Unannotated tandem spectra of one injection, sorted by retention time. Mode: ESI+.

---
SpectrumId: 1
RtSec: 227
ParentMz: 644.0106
mz_array: [98.9835,120.0050,167.9436,246.9787,301.3679,329.9415,373.9642,435.9644,483.7120,490.0143,497.9966,518.0059,540.0183,542.0015,562.0061,581.7802,582.0123,583.0107,602.0218,603.0222,604.0282,617.9547,622.0088,622.0392,637.9736,639.9879,642.0070,644.0111]
intensity_array: [7,7,6,6,7,6,8,6,6,6,9,12,14,11,6,6,9,9,96,14,6,10,8,6,9,8,6,100]

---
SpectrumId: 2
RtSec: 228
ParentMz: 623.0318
mz_array: [269.9370,289.9420,290.9283,291.9395,331.9543,351.9618,353.9526,393.9700,395.9667,413.9769,415.9714,455.9879,457.9820,475.9932,477.9902,540.0060,541.0101,558.0168,623.0316]
intensity_array: [4,6,5,4,9,8,5,22,4,13,14,18,6,22,37,98,11,33,100]

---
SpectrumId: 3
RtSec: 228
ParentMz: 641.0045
mz_array: [279.1062,289.1210,362.0032,381.1363,455.9858,476.0646,518.0045,539.9970,541.0341,542.0079,567.0493,572.3611,583.3541,593.9810,597.9777,598.2489,602.0246,603.0295,604.0165,617.9314]
intensity_array: [3,4,3,3,8,3,5,6,3,3,3,4,3,3,3,3,100,16,4,3]

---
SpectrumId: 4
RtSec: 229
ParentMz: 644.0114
mz_array: [99.9999,227.9811,254.9311,266.9328,287.9534,371.9636,393.9623,395.9627,455.9980,457.9731,478.0039,518.0013,520.0014,538.0167,539.0381,539.9992,541.9960,562.0051,582.0148,602.0211,615.9615,617.9641,637.9757,639.9434,639.9781,640.9736,641.0143,644.0108]
intensity_array: [6,7,9,6,7,7,12,7,8,9,7,18,8,12,7,15,10,13,13,100,6,11,10,7,7,8,6,87]

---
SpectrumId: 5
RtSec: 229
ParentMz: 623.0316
mz_array: [269.9338,287.9447,289.9429,331.9532,333.9495,351.9584,353.9556,373.9639,393.9695,395.9658,413.9747,415.9724,455.9869,457.9838,475.9932,477.9880,478.9866,540.0048,541.0079,558.0146,623.0302]
intensity_array: [5,4,6,11,4,7,4,4,22,4,14,11,20,6,21,38,4,99,12,38,100]

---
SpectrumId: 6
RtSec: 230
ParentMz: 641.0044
mz_array: [135.0093,228.1331,271.1371,274.9123,305.1268,340.9490,368.9140,393.9916,413.9743,453.9966,460.9844,462.7401,477.9912,508.9245,518.0092,521.9914,536.9513,540.0012,541.9962,582.0270,602.0250,603.0244,604.0309,604.9493,619.9261,638.4480,640.9996]
intensity_array: [3,3,3,3,3,3,3,3,3,5,3,3,3,3,6,6,3,9,4,4,100,17,5,3,3,3,11]

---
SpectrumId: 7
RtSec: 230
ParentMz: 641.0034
mz_array: [181.0393,320.9954,352.0213,438.1363,443.9723,510.1873,518.9974,540.0139,577.9260,582.0175,582.3757,583.0255,602.0244,603.0287,622.0226,637.9940,641.0051]
intensity_array: [4,4,4,4,3,4,4,5,4,11,4,5,100,16,8,3,22]

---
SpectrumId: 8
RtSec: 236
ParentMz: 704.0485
mz_array: [182.1205,216.8592,245.0359,330.9806,346.0609,385.9562,536.8775,582.0151,584.8439,602.0295,644.0164,645.0194,685.9919]
intensity_array: [5,6,6,7,6,5,9,6,6,18,100,10,8]

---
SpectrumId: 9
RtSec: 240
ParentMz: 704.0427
mz_array: [199.0759,231.9924,316.9623,330.1040,342.2180,402.8958,418.7435,454.0030,481.1735,539.1967,582.0203,602.0254,622.0358,644.0142,644.3378,645.0223,649.3596,659.9721]
intensity_array: [7,6,5,6,6,5,6,6,5,5,6,22,5,100,8,11,5,5]

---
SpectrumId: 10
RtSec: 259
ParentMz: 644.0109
mz_array: [121.0215,163.0300,186.0403,204.9734,242.9447,310.9420,315.1430,331.9531,356.8452,373.9659,387.0965,391.9706,393.9637,415.9760,428.8209,456.9915,518.0054,540.0030,562.0114,582.0103,582.0497,602.0273,603.0335,604.0215,631.0007,639.9814,640.9921,644.0125]
intensity_array: [6,5,4,6,4,5,5,5,4,5,5,5,5,6,5,6,9,12,5,10,5,100,14,7,5,5,5,60]

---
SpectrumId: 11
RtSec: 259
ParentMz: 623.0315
mz_array: [269.9359,289.9432,290.9271,291.9379,311.9476,331.9529,351.9585,393.9692,413.9770,415.9719,455.9883,457.9836,475.9930,477.9892,540.0057,541.0082,558.0174,559.0200,623.0314]
intensity_array: [4,5,3,4,4,10,8,19,12,12,17,5,21,36,94,11,31,4,100]

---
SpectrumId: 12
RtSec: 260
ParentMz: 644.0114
mz_array: [168.9712,206.9066,248.9834,284.1555,310.9793,323.2157,324.0088,341.1786,351.9666,356.9023,394.9821,463.0145,475.0463,475.9863,477.9799,518.0135,541.0132,542.0071,582.0281,583.0161,601.9676,602.0238,602.8588,603.0374,604.0188,637.9827,639.9662,644.0153]
intensity_array: [6,4,4,5,6,5,5,4,7,5,5,6,5,5,6,6,5,7,16,8,11,100,5,8,10,7,10,56]

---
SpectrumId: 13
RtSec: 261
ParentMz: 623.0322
mz_array: [289.9424,329.9575,331.9539,351.9591,393.9696,395.9661,413.9772,415.9711,455.9869,457.9826,475.9931,477.9889,478.9901,540.0056,541.0066,558.0162,623.0327]
intensity_array: [6,4,9,7,21,4,13,12,14,6,19,35,4,92,11,32,100]

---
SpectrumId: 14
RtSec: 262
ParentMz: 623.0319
mz_array: [269.9373,289.9428,291.9416,329.9572,331.9538,333.9479,351.9627,353.9555,393.9713,395.9662,413.9767,415.9727,455.9871,457.9840,475.9938,477.9899,478.9933,540.0062,541.0093,558.0176,623.0331]
intensity_array: [4,5,4,4,10,4,8,4,21,4,13,11,16,6,23,34,4,93,12,32,100]

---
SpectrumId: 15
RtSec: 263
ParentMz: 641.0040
mz_array: [298.9626,309.9551,359.1636,413.9511,441.1106,444.9290,501.9619,517.9987,526.7843,538.0092,540.0093,601.9196,602.0206,603.0347,641.0013]
intensity_array: [6,3,4,4,3,4,4,8,5,4,8,5,100,24,11]

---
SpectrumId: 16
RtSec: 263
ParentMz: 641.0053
mz_array: [134.9284,152.0440,162.9651,168.0712,299.0346,300.0859,337.2071,341.1913,373.0471,393.9646,431.0720,519.1316,521.9938,538.0115,540.0000,541.0240,582.0252,597.0266,601.9561,602.0231,602.9778,603.0286,622.0377,641.0006]
intensity_array: [5,5,4,6,4,4,5,5,4,5,5,4,5,10,5,4,8,5,7,100,4,15,5,14]

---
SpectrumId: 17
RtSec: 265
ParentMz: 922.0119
mz_array: [207.0156,231.1093,244.0642,266.8651,419.1484,531.8207,571.4384,625.0182,744.1495,922.0126]
intensity_array: [5,4,6,5,5,5,4,5,5,100]

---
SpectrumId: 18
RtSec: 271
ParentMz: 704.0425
mz_array: [204.9714,304.1021,320.1841,353.9734,430.8003,582.0363,602.0266,603.0114,605.0459,643.9221,644.0074,645.0284,657.9830]
intensity_array: [6,6,5,8,7,5,23,9,5,10,100,8,7]

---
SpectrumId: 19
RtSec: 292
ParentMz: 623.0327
mz_array: [125.9921,269.9375,289.9419,290.9266,291.9389,311.9444,329.9581,331.9543,333.9486,351.9582,353.9560,373.9632,393.9723,395.9671,413.9758,415.9722,455.9867,457.9852,475.9926,477.9909,478.9835,540.0059,541.0094,558.0172,559.0186,623.0326]
intensity_array: [3,4,8,4,4,4,4,11,4,8,4,5,21,4,14,13,18,6,23,36,5,96,12,29,4,100]

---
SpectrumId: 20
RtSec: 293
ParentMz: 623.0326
mz_array: [125.9931,287.9466,289.9426,290.9269,291.9366,311.9478,329.9566,331.9541,351.9591,353.9542,373.9647,393.9707,395.9667,413.9775,415.9719,455.9887,457.9850,475.9929,477.9899,478.9866,540.0061,541.0095,558.0179,559.0226,623.0332]
intensity_array: [4,4,6,5,3,4,4,12,9,5,4,20,4,16,12,19,7,24,34,4,100,10,31,4,94]

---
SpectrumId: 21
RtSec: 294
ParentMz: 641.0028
mz_array: [145.9983,147.0325,310.9714,329.9961,361.0820,393.9747,452.8589,455.9804,484.8322,527.0060,582.0300,583.0157,602.0261,603.0219,619.1766,621.0013,639.1179]
intensity_array: [8,7,8,10,8,7,7,12,7,6,10,7,100,36,11,6,6]

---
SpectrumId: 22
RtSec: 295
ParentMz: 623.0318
mz_array: [269.9379,287.9456,289.9444,290.9265,291.9389,329.9569,331.9527,333.9491,351.9600,353.9566,373.9644,393.9704,395.9650,413.9771,415.9724,455.9881,457.9820,475.9934,477.9897,478.9883,540.0057,541.0087,558.0170,559.0234,602.0216,623.0323]
intensity_array: [5,4,7,4,4,4,12,4,9,5,5,21,5,13,16,19,7,21,39,4,100,13,36,4,4,93]

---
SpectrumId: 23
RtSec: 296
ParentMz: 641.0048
mz_array: [108.0482,130.0977,231.0432,244.9706,274.9274,299.1159,343.1430,367.1379,484.8593,520.0150,538.0156,582.0087,601.9360,602.0274,603.0124,641.0054]
intensity_array: [8,6,6,9,9,8,7,7,6,7,9,10,9,100,11,22]

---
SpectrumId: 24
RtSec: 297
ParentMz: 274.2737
mz_array: [106.0850,128.0647,147.1221,148.1239,150.0709,192.0046,202.1037,211.0035,212.2376,217.0665,227.1413,230.2523,232.9460,254.2423,256.2567,257.2609,274.2724]
intensity_array: [14,5,4,5,4,5,4,4,9,5,5,6,5,5,19,7,100]

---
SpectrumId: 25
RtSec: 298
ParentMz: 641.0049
mz_array: [275.0536,290.8850,310.9820,349.2227,405.0642,405.8664,506.7856,507.1323,521.8720,540.0063,557.1990,563.1318,574.9948,582.0198,602.0261,603.0329,603.9311,604.0262,606.4730,622.0346]
intensity_array: [6,6,10,6,7,6,6,7,6,9,6,6,7,6,100,6,7,9,7,7]

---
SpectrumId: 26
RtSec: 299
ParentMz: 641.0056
mz_array: [137.0012,175.0375,259.0488,317.2266,337.2263,340.1628,352.9480,377.9500,456.9881,510.1908,517.9933,522.0066,538.3411,539.9991,583.0137,602.0203,603.0250,611.0052,637.9898,640.9963]
intensity_array: [5,6,5,5,5,4,5,5,5,4,6,5,4,5,6,100,7,5,5,11]

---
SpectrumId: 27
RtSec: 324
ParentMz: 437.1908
mz_array: [152.0681,153.0679,174.0295,183.0592,225.1186,272.9131,303.1221,310.2118,314.2009,319.1128,337.2126,358.8565,374.9964,398.2400,437.1930]
intensity_array: [4,4,5,4,5,4,14,5,4,4,5,4,4,4,100]

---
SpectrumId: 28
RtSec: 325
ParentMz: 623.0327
mz_array: [269.9379,287.9457,289.9432,309.9561,311.9482,329.9602,331.9523,351.9604,352.9437,353.9548,373.9629,393.9709,395.9652,413.9763,415.9728,416.9614,455.9886,457.9858,475.9945,477.9901,478.9879,540.0073,541.0117,558.0157,559.0186,623.0326]
intensity_array: [4,4,6,4,4,3,12,10,4,4,4,23,4,14,15,3,19,6,23,40,5,100,10,30,5,91]

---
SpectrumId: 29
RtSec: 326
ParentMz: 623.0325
mz_array: [247.9326,269.9364,287.9468,289.9427,290.9295,291.9375,311.9474,329.9589,331.9529,333.9514,351.9597,353.9554,373.9644,391.9715,393.9709,395.9652,413.9771,415.9710,455.9873,457.9839,475.9919,477.9887,478.9910,540.0060,541.0089,558.0163,623.0317]
intensity_array: [4,4,4,8,3,3,4,5,11,4,10,6,4,4,19,4,16,14,22,7,22,41,4,100,12,34,93]

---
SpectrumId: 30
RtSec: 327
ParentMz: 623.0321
mz_array: [269.9367,287.9436,289.9431,290.9289,291.9359,329.9578,331.9536,333.9479,349.9638,351.9617,352.9438,353.9551,373.9623,393.9702,395.9639,413.9766,415.9730,455.9866,457.9790,475.9927,477.9888,478.9903,540.0057,541.0074,558.0169,559.0145,623.0324]
intensity_array: [4,4,7,3,3,4,10,3,4,8,3,7,4,23,3,18,14,20,6,22,38,4,100,13,33,4,87]

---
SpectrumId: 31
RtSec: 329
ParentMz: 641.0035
mz_array: [163.0348,192.9857,230.0867,249.1497,339.2273,456.1898,518.0056,535.0251,582.0093,601.9694,602.0219,603.0387,604.0335,641.0107]
intensity_array: [13,12,12,17,12,13,24,14,19,17,100,17,15,29]

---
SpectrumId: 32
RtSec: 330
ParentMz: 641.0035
mz_array: [243.9732,269.0075,317.0713,321.2248,321.8871,326.9984,334.8761,395.2313,558.1702,602.0294,603.0264,604.0213,635.4279,637.9774,639.0462,641.0004]
intensity_array: [9,9,9,12,8,12,12,9,10,100,38,13,10,10,10,15]

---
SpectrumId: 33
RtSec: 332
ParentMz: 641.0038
mz_array: [230.1547,259.1550,308.8808,519.9761,536.8038,540.0031,559.0060,562.0012,582.0216,602.0233,603.0128,621.0065]
intensity_array: [17,17,14,22,19,15,18,17,33,100,28,16]

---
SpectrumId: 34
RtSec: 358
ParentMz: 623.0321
mz_array: [269.9373,287.9481,289.9427,290.9281,291.9372,329.9578,331.9527,333.9512,349.9661,351.9591,353.9533,373.9655,391.9730,393.9694,395.9656,411.9816,413.9771,415.9688,455.9870,457.9850,475.9919,477.9886,478.9892,540.0056,541.0101,558.0150,559.0187,623.0317]
intensity_array: [4,5,7,4,5,5,12,4,4,10,4,6,4,25,4,4,15,16,19,8,27,40,6,100,14,36,3,89]

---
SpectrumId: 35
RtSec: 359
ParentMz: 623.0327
mz_array: [125.9928,267.9408,269.9389,287.9501,289.9426,290.9290,291.9384,329.9596,331.9531,333.9466,349.9670,351.9591,353.9551,373.9651,393.9694,395.9662,413.9769,415.9727,455.9875,457.9818,475.9943,477.9890,478.9839,540.0055,541.0110,558.0182,559.0197,623.0306]
intensity_array: [6,4,4,5,8,5,4,5,11,4,4,10,6,5,26,5,14,16,20,7,20,36,5,100,12,31,4,80]

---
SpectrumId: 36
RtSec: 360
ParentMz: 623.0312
mz_array: [125.9921,269.9393,287.9482,289.9425,290.9270,291.9386,329.9552,331.9540,333.9499,351.9605,353.9560,371.9693,373.9662,391.9736,393.9702,395.9657,413.9768,415.9737,455.9870,457.9867,475.9940,477.9886,478.9876,540.0072,541.0099,558.0176,559.0216,623.0324]
intensity_array: [4,5,4,6,4,4,4,12,4,11,6,4,5,3,26,5,15,13,21,7,28,41,6,100,12,33,5,91]

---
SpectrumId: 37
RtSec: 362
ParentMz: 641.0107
mz_array: [115.0770,207.1782,303.9793,369.1535,529.0269,601.1453,602.0212]
intensity_array: [33,24,21,22,19,20,100]

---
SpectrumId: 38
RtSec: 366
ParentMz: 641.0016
mz_array: [152.0781,173.1219,287.1562,332.9877,353.9823,469.2920,483.9088,602.0145,641.0052]
intensity_array: [32,39,33,31,40,51,37,100,79]

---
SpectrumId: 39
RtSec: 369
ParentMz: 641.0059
mz_array: [123.1190,222.1201,268.9131,270.1064,280.9603,288.9264,343.1550,361.1908,377.2668,417.1281,518.0046,520.0131,545.1907,583.2440,602.0286]
intensity_array: [29,41,38,33,36,45,31,29,28,33,29,31,28,29,100]

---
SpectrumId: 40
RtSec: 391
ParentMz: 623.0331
mz_array: [125.9932,269.9360,289.9431,290.9266,292.9237,329.9589,331.9530,333.9472,349.9657,351.9597,353.9562,373.9631,391.9740,393.9712,395.9670,413.9781,415.9726,416.9588,455.9876,457.9848,475.9925,477.9891,478.9851,540.0049,541.0078,558.0157,559.0212,623.0325]
intensity_array: [4,4,6,5,4,5,11,5,4,8,5,5,3,23,5,17,15,4,22,6,23,40,6,100,11,37,4,100]

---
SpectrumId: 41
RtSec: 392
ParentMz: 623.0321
mz_array: [125.9925,204.9706,248.9786,269.9374,287.9491,289.9441,290.9286,291.9395,331.9547,333.9514,351.9599,352.9512,353.9546,373.9649,393.9700,395.9668,413.9758,415.9723,455.9857,457.9822,475.9912,477.9895,478.9840,540.0058,541.0097,558.0168,559.0196,623.0333]
intensity_array: [4,4,4,5,5,8,4,5,11,5,10,4,6,4,27,4,18,17,23,9,25,43,6,100,11,38,4,83]

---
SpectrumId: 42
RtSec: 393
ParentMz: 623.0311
mz_array: [204.9749,269.9366,287.9476,289.9431,290.9266,291.9387,309.9518,329.9574,331.9534,351.9586,353.9584,354.9371,371.9681,373.9629,393.9710,395.9666,413.9768,415.9727,455.9868,457.9828,475.9941,477.9895,478.9864,540.0064,541.0089,558.0170,559.0221,623.0320]
intensity_array: [4,5,4,10,5,5,4,4,12,10,5,4,4,6,24,4,16,15,21,7,30,45,5,100,13,36,4,93]

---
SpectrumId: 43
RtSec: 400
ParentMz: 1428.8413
mz_array: [240.1007,261.0366,306.1214,317.2103,408.2061,425.0909,467.2687,560.3348,579.2473,644.0151,680.6399,681.6760,682.6346,683.6437,684.6477,769.1760,845.6663,942.6656,943.6474,1419.8601]
intensity_array: [7,9,6,7,5,5,5,6,7,6,7,10,100,44,23,7,5,20,9,5]

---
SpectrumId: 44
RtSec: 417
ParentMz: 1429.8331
mz_array: [122.9394,140.0703,152.1058,163.0574,261.0349,481.1114,667.5507,679.3774,680.6502,681.6540,682.6304,683.6330,684.6368,684.7034,844.6752,942.6633,943.6677,944.6549,1104.6766,1132.6829,1370.4932,1425.8690]
intensity_array: [6,5,5,4,13,4,5,4,11,10,100,56,8,6,7,15,7,5,5,5,4,4]

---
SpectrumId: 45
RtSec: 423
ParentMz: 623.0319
mz_array: [245.9381,269.9396,287.9483,289.9445,290.9273,291.9397,309.9517,329.9588,331.9509,349.9648,351.9610,353.9557,373.9642,393.9703,395.9653,413.9785,415.9725,416.9568,455.9859,457.9796,475.9954,477.9886,478.9877,540.0063,541.0115,558.0162,559.0198,623.0315]
intensity_array: [4,4,4,6,4,4,4,5,13,5,8,5,4,22,4,14,16,4,20,6,21,44,5,100,9,35,4,95]

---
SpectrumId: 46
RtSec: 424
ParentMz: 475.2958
mz_array: [142.9528,147.1158,175.0155,202.1190,232.0688,251.0469,252.0504,253.0460,269.0462,307.1075,308.1111,309.1110,363.1326,363.1706,364.1733,368.3459,374.2788,381.1901,419.2230,428.4245,473.3167]
intensity_array: [2,3,6,2,2,94,16,3,2,100,19,4,3,54,17,2,2,2,5,2,2]

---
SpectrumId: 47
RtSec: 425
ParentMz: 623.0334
mz_array: [125.9926,269.9378,287.9458,289.9436,290.9267,291.9365,311.9486,329.9562,331.9522,333.9497,351.9588,373.9651,393.9711,395.9647,413.9766,415.9708,416.9629,455.9873,457.9834,475.9918,477.9898,478.9822,540.0060,541.0089,558.0174,559.0177,623.0320]
intensity_array: [5,5,4,5,6,3,3,4,14,4,9,4,22,5,15,12,3,20,6,23,39,5,100,11,33,4,94]

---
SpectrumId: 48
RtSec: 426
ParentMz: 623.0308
mz_array: [125.9926,168.0014,287.9476,289.9441,290.9268,291.9397,309.9505,311.9494,329.9585,331.9534,351.9591,352.9450,353.9569,373.9629,393.9717,395.9654,413.9763,415.9724,455.9866,457.9838,475.9942,477.9888,478.9937,540.0060,541.0067,558.0176,559.0204,623.0334]
intensity_array: [3,4,5,9,4,6,4,4,6,13,9,4,4,5,28,5,16,13,21,8,26,39,5,100,11,32,5,87]

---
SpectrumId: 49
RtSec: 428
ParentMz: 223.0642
mz_array: [96.0469,170.0342,171.0157,190.9803,207.0355]
intensity_array: [63,82,39,38,100]

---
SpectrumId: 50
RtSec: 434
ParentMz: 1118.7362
mz_array: [265.2561,282.2788,283.2859,296.2967,300.2867,328.3178,359.0240,400.2209,420.3842,495.2012,554.3309,602.2710,678.6378,679.6229,694.6691,695.6716,696.6504,697.5652,697.6538,698.5763,698.6543,780.5544,802.5424]
intensity_array: [8,10,5,6,4,5,5,5,6,4,5,5,7,5,42,20,100,6,50,6,10,5,10]

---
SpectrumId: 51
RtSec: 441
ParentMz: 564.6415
mz_array: [282.2813,291.1881,293.1479,400.0655,471.0387,522.2896,564.6370]
intensity_array: [9,4,4,4,4,4,100]

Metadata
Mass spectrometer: maXis
Run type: blank
Method: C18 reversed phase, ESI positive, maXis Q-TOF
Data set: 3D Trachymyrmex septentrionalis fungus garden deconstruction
